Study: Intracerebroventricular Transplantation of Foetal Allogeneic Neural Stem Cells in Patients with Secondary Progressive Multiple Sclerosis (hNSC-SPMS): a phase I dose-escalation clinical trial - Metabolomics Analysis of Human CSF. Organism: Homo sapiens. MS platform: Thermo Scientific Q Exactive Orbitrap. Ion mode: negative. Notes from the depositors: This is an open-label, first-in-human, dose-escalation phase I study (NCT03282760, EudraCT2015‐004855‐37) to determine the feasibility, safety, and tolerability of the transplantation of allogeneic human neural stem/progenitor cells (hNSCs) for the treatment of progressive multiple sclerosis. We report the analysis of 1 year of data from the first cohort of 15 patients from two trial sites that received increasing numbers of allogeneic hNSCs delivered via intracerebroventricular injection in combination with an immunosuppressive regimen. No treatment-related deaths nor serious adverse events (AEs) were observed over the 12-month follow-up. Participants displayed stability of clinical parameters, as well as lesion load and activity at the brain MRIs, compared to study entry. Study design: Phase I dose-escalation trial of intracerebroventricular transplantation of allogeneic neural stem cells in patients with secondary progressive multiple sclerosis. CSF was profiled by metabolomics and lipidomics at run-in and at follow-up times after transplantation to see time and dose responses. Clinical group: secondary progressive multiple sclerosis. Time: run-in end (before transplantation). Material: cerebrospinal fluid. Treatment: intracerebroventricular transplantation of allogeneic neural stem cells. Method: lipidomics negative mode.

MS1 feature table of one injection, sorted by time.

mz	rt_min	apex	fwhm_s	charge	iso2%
1279.997	3.63	1.5e4	2	-	-
239.202	3.63	1.5e4	16	-	-
674.099	3.63	1.4e4	10	-	-
171.014	3.63	1.3e4	25	-	-
448.083	3.63	1.3e4	9	-	-
243.053	3.63	1.3e4	15	-	-
311.223	3.63	1.3e4	7	-	-
297.280	3.63	1.2e4	11	-	-
655.124	3.63	1.1e4	5	-	-
281.107	3.63	9.8e3	5	-	-
295.228	3.63	9.7e3	6	-	-
223.376	3.64	3.7e4	8	-	-
185.081	3.64	2.0e4	26	-	-
257.176	3.64	1.6e4	23	-	-
215.129	3.64	1.6e4	33	-	-
201.113	3.64	1.5e4	29	-	-
225.186	3.64	1.4e4	23	-	-
169.086	3.64	1.4e4	56	-	-
197.118	3.64	1.4e4	16	-	-
159.065	3.64	1.3e4	8	-	-
254.221	3.64	1.1e4	5	-	-
271.228	3.65	2.9e4	19	-	-
222.678	3.65	2.6e4	9	-	-
199.046	3.65	9.4e3	5	-	-
655.553	3.66	2.2e4	5	-	-
159.102	3.66	1.4e4	67	-	-
198.124	3.66	9.6e3	3	-	-
243.160	3.66	1.4e4	13	-	-
168.077	3.66	8.5e3	3	-	-
617.483	3.67	5.9e4	14	-	-
270.252	3.67	2.4e4	24	-	-
285.271	3.67	2.0e4	21	-	-
397.245	3.67	2.0e4	40	-	-
782.547	3.67	1.8e4	12	-	-
198.077	3.67	1.6e4	69	-	-
189.861	3.67	1.2e4	5	-	-
285.207	3.68	1.1e4	10	-	-
142.086	3.68	1.1e4	4	-	-
205.098	3.68	1.0e4	11	-	-
605.446	3.69	1.6e4	16	-	-
